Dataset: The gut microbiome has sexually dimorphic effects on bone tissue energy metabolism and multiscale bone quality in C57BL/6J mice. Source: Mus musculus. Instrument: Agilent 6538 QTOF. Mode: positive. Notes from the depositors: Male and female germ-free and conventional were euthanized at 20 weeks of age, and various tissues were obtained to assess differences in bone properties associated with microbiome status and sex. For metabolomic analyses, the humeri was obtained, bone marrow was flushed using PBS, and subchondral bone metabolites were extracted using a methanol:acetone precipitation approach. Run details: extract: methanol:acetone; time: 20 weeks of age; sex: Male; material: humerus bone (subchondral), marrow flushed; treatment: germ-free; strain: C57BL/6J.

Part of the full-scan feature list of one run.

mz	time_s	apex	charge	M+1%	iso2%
133.928	394	2.0e4	-	-	-
131.927	401	2.8e4	-	-	-
126.961	401	1.3e4	-	-	-
582.319	403	5.9e4	2	54	-
703.569	403	1.8e4	1	44	-
579.838	403	1.4e4	2	57	-
278.074	406	1.4e4	1	18	-
480.338	413	1.1e4	-	-	-
101.962	413	1.1e4	-	-	-
570.346	414	2.2e4	1	26	22
568.330	416	1.8e5	1	33	-
590.311	416	6.1e4	1	39	12
604.326	416	5.4e4	2	57	-
303.643	416	1.9e4	-	-	-
524.361	417	1.8e5	1	29	5
546.344	417	6.6e4	1	26	-
544.330	417	6.3e4	1	31	-
601.850	417	1.5e4	2	62	-
566.317	417	1.4e4	1	42	-
184.070	417	1.3e4	-	-	-
240.095	417	1.1e4	-	-	-
522.348	418	8.1e4	1	27	-
281.658	418	2.1e4	-	-	-
520.331	421	6.4e4	1	30	-
148.529	421	1.3e4	-	-	-
496.331	422	3.9e5	1	26	5
104.104	422	1.2e5	1	5	-
518.318	422	1.2e5	1	28	-
267.642	422	5.4e4	2	22	-
494.319	424	1.3e4	-	-	-
510.383	425	2.5e4	1	33	-
508.366	427	7.9e4	1	29	-
273.661	427	1.9e4	2	28	-
530.351	427	1.8e4	-	-	-
626.342	428	5.2e4	2	64	-
623.864	428	1.5e4	2	64	-
425.224	428	1.4e4	3	56	-
260.650	429	3.7e4	-	-	-
506.353	429	1.3e4	-	-	-
482.353	431	1.5e5	1	25	-
504.336	431	3.3e4	1	24	-
261.156	431	1.2e4	-	-	-
220.100	439	1.3e4	-	-	-
648.352	440	4.8e4	2	70	-
439.900	440	2.4e4	3	65	-
645.875	440	1.5e4	2	75	-
138.101	446	3.3e4	-	-	-
214.915	450	1.7e4	-	-	-
670.365	451	4.3e4	2	71	-
454.572	452	3.9e4	3	58	-
667.891	452	1.4e4	2	63	-
188.914	454	2.2e4	-	-	-
230.884	458	1.2e4	-	-	-
101.948	459	6.9e4	-	-	-
138.097	462	3.1e4	-	-	-
109.073	462	1.1e4	-	-	-
469.252	463	4.6e4	3	60	-
110.067	463	4.2e4	1	8	-
692.378	463	3.8e4	2	65	-
689.901	463	1.2e4	2	64	-
483.927	474	5.4e4	3	69	-
714.394	474	3.2e4	2	71	-
482.269	474	1.5e4	3	69	-
113.961	474	1.3e4	-	-	-
711.915	474	1.1e4	2	65	-
138.097	476	2.8e4	-	-	-
736.406	485	2.4e4	2	72	-
497.284	485	1.2e4	3	51	-
109.940	486	8.8e4	-	-	-
498.604	486	5.6e4	3	80	-
138.101	491	2.7e4	-	-	-
513.279	496	6.9e4	3	74	-
511.625	496	2.1e4	3	63	-
758.416	496	1.8e4	2	78	-
122.961	500	8.5e4	-	-	-
527.951	507	6.6e4	3	79	-
526.298	507	1.9e4	3	81	-
780.430	507	1.4e4	2	74	-
542.627	518	6.3e4	3	74	-
540.975	518	2.1e4	3	71	-
557.299	527	5.6e4	3	83	-
555.650	527	1.8e4	3	91	-
571.976	537	4.5e4	3	81	-
570.322	537	1.5e4	-	-	-
584.999	546	1.4e4	3	90	-
586.649	548	3.8e4	3	81	-
104.104	555	6.9e4	1	8	-
258.107	555	2.3e4	1	14	-
601.329	557	2.8e4	3	90	-
599.676	557	1.1e4	3	81	-
616.001	567	2.1e4	3	91	-
630.675	576	1.4e4	3	85	-
645.354	586	1.1e4	3	95	-
138.097	591	1.9e4	-	-	-
138.101	636	1.5e4	-	-	-
124.086	657	1.9e5	-	-	-
138.101	661	1.3e4	-	-	-
138.097	687	1.3e4	-	-	-
124.082	704	1.6e5	-	-	-
138.097	726	1.1e4	-	-	-
124.082	728	1.5e5	-	-	-
124.082	805	1.1e5	-	-	-
124.086	926	7.7e4	-	-	-
124.086	1031	4.1e4	-	-	-
124.086	1053	3.6e4	-	-	-
106.001	1069	6.7e4	-	-	-
124.086	1076	3.1e4	-	-	-
124.082	1089	2.9e4	-	-	-
131.999	1114	2.3e4	-	-	-
124.086	1118	2.3e4	-	-	-
122.961	1143	9.8e4	1	8	-
109.940	1146	1.0e5	-	-	-
112.954	1146	1.3e4	-	-	-
104.005	1147	3.1e4	1	5	-
113.961	1148	1.5e4	-	-	-
107.965	1326	4.9e4	-	-	-
124.082	1331	1.8e6	1	8	-
138.097	1332	2.1e5	1	9	-
152.115	1334	2.8e4	-	-	-
166.128	1334	2.0e4	1	16	-
147.087	1334	1.1e4	-	-	-
217.097	1336	1.1e4	-	-	-
243.936	1354	1.3e4	-	-	-
284.326	1357	1.4e4	1	22	-
137.106	1360	1.7e4	-	-	-
200.945	1364	1.3e4	-	-	-
216.918	1368	2.5e4	-	-	-
362.924	1369	1.3e4	-	-	-
200.950	1376	1.2e4	-	-	-
362.917	1381	1.5e4	-	-	-
200.945	1395	1.1e4	-	-	-
124.086	1413	2.9e5	-	-	-
362.924	1413	2.0e4	-	-	-
137.110	1422	1.3e4	-	-	-
137.106	1436	1.3e4	-	-	-
137.110	1443	1.2e4	-	-	-
